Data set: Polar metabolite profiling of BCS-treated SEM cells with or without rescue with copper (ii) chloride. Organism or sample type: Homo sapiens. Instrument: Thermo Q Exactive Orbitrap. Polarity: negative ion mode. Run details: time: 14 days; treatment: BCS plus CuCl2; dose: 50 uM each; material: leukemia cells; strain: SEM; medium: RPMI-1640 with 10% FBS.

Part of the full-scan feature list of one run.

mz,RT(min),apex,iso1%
356.118,1.98,2.4e5,-
616.474,1.98,2.0e5,-
763.567,1.98,1.5e6,44
860.617,1.98,6.1e5,46
273.478,1.98,5.2e5,-
332.974,1.98,4.9e5,-
211.134,1.98,4.4e5,-
751.554,1.98,3.0e5,-
872.608,1.98,2.7e5,-
235.170,1.98,2.5e5,-
214.489,1.98,2.1e5,-
261.150,1.98,2.0e5,-
319.228,1.98,1.9e5,-
169.123,1.98,1.8e5,-
227.165,1.98,1.7e5,-
281.139,1.98,1.6e5,-
257.139,1.98,1.5e5,-
311.151,1.98,1.4e5,-
641.900,1.98,1.2e5,-
257.176,1.98,1.1e5,-
253.144,2.00,3.0e5,-
499.099,2.00,3.0e5,-
521.182,2.00,2.6e5,-
485.084,2.00,1.8e5,-
395.020,2.00,1.5e5,-
293.140,2.00,1.3e5,-
386.934,2.00,1.1e5,-
288.994,2.00,1.0e5,-
226.181,2.01,5.8e5,-
262.064,2.01,4.1e5,-
334.980,2.01,2.4e5,-
355.249,2.01,2.4e5,-
353.233,2.01,2.2e5,-
363.081,2.01,2.2e5,-
267.160,2.01,2.1e5,-
213.150,2.01,2.1e5,-
551.191,2.01,2.0e5,42
722.516,2.01,1.9e5,-
321.171,2.01,1.9e5,-
845.582,2.01,1.8e5,-
263.165,2.01,1.7e5,-
743.546,2.01,1.5e5,-
270.207,2.01,1.5e5,-
341.197,2.01,1.5e5,-
477.080,2.01,1.4e5,-
393.770,2.01,1.3e5,-
795.562,2.01,1.3e5,-
250.145,2.01,1.3e5,-
282.044,2.01,1.0e5,-
376.973,2.02,5.1e5,19
317.213,2.02,4.7e5,-
332.981,2.02,3.2e5,-
499.293,2.02,1.4e5,-
524.277,2.02,1.3e5,-
264.061,2.02,1.2e5,-
332.984,2.03,5.6e5,-
253.181,2.03,3.9e5,-
327.218,2.03,3.4e5,-
241.145,2.03,2.5e5,-
299.166,2.03,2.5e5,-
303.160,2.03,2.2e5,-
592.947,2.03,2.1e5,-
834.590,2.03,1.9e5,-
349.238,2.03,1.8e5,-
323.151,2.03,1.6e5,-
290.024,2.03,1.3e5,-
336.091,2.03,1.2e5,-
340.086,2.03,1.1e5,-
464.315,2.03,1.1e5,-
200.174,2.03,1.1e5,-
442.920,2.03,1.1e5,-
273.134,2.03,1.0e5,-
500.278,2.05,2.4e5,40
255.124,2.05,1.1e5,-
214.009,2.05,7.0e5,-
357.135,2.05,6.0e5,-
498.290,2.05,5.6e5,-
371.114,2.05,4.6e5,24
355.119,2.05,4.5e5,-
153.092,2.05,2.7e5,-
199.134,2.05,2.6e5,-
869.581,2.05,2.2e5,-
221.046,2.05,2.2e5,-
301.011,2.05,1.9e5,-
313.145,2.05,1.6e5,-
874.623,2.05,1.5e5,-
283.155,2.05,1.5e5,-
746.516,2.05,1.2e5,-
791.548,2.05,1.2e5,-
183.139,2.05,1.2e5,-
118.005,2.05,1.1e5,-
271.155,2.05,1.0e5,-
354.962,2.07,1.1e6,16
591.944,2.07,8.4e5,-
584.358,2.07,5.8e5,33
480.309,2.07,3.3e5,-
569.205,2.07,2.5e5,-
478.294,2.07,1.3e5,-
311.093,2.07,1.1e5,-
279.045,2.08,1.4e6,14
149.010,2.08,6.1e5,-
166.041,2.08,5.0e5,-
201.113,2.08,4.7e5,-
167.038,2.08,4.2e5,-
347.187,2.08,4.2e5,-
177.092,2.08,4.0e5,-
362.958,2.08,3.9e5,-
173.118,2.08,3.3e5,-
582.343,2.08,3.1e5,27
555.225,2.08,2.9e5,40
155.108,2.08,2.9e5,-
303.948,2.08,2.6e5,-
575.950,2.08,2.3e5,28
117.035,2.08,1.9e5,-
282.021,2.08,1.9e5,-
227.129,2.08,1.7e5,-
570.208,2.08,1.6e5,-
309.062,2.08,1.6e5,-
593.942,2.08,1.5e5,-
74.007,2.08,1.5e5,-
394.976,2.08,1.3e5,-
249.046,2.08,1.3e5,-
85.029,2.08,1.3e5,-
265.145,2.08,1.2e5,-
339.182,2.08,1.2e5,-
437.267,2.08,1.2e5,-
305.176,2.08,1.2e5,-
298.076,2.08,1.1e5,-
251.129,2.08,1.1e5,-
470.255,2.08,1.0e5,-
323.035,2.10,7.1e5,-
331.192,2.10,6.2e5,24
553.207,2.10,3.3e5,37
318.968,2.10,3.0e5,-
471.069,2.10,2.9e5,35
287.129,2.10,1.2e5,-
329.176,2.10,1.2e6,24
344.027,2.10,9.9e5,17
329.234,2.10,7.9e5,21
215.997,2.10,6.6e5,-
329.140,2.10,5.1e5,22
229.959,2.10,3.4e5,-
359.151,2.10,3.0e5,26
221.082,2.10,2.9e5,-
225.113,2.10,2.2e5,-
557.241,2.10,1.7e5,33
127.113,2.10,1.7e5,-
249.171,2.10,1.7e5,-
305.140,2.10,1.6e5,-
446.898,2.10,1.5e5,-
358.138,2.10,1.5e5,-
185.999,2.10,1.4e5,-
463.064,2.10,1.4e5,-
249.077,2.10,1.3e5,-
513.177,2.10,1.3e5,-
409.237,2.10,1.2e5,-
267.124,2.10,1.1e5,-
99.045,2.10,1.1e5,-
316.040,2.10,1.0e5,-
556.328,2.12,3.9e5,-
141.092,2.13,4.0e5,-
214.018,2.13,4.0e5,-
170.986,2.13,3.0e5,-
185.987,2.13,2.4e5,-
155.071,2.13,2.0e5,-
182.009,2.13,1.5e5,-
263.023,2.13,1.4e5,-
252.067,2.13,1.3e5,-
752.563,2.13,1.2e5,-
775.553,2.13,1.1e5,-
482.255,2.15,2.0e5,93
497.181,2.15,1.7e5,22
197.996,2.15,1.7e6,8
154.006,2.15,4.5e5,-
168.984,2.15,3.8e5,-
136.040,2.15,3.1e5,-
209.046,2.15,2.2e5,-
225.992,2.15,2.2e5,-
465.019,2.15,2.1e5,-
389.126,2.15,1.9e5,-
273.150,2.15,1.6e5,-
291.124,2.15,1.5e5,-
241.108,2.15,1.5e5,-
693.260,2.15,1.4e5,45
307.112,2.15,1.4e5,-
315.161,2.15,1.4e5,-
557.331,2.15,1.3e5,-
378.023,2.15,1.1e5,-
728.563,2.15,1.1e5,-
393.982,2.17,1.8e6,18
346.051,2.17,3.7e5,11
268.028,2.17,3.0e5,-
289.932,2.17,2.5e5,-
289.145,2.17,2.4e5,-
335.041,2.17,1.3e5,-
195.030,2.18,1.8e6,-
361.166,2.18,9.3e5,24
224.039,2.18,5.8e5,-
571.220,2.18,5.8e5,32
185.118,2.18,3.7e5,-
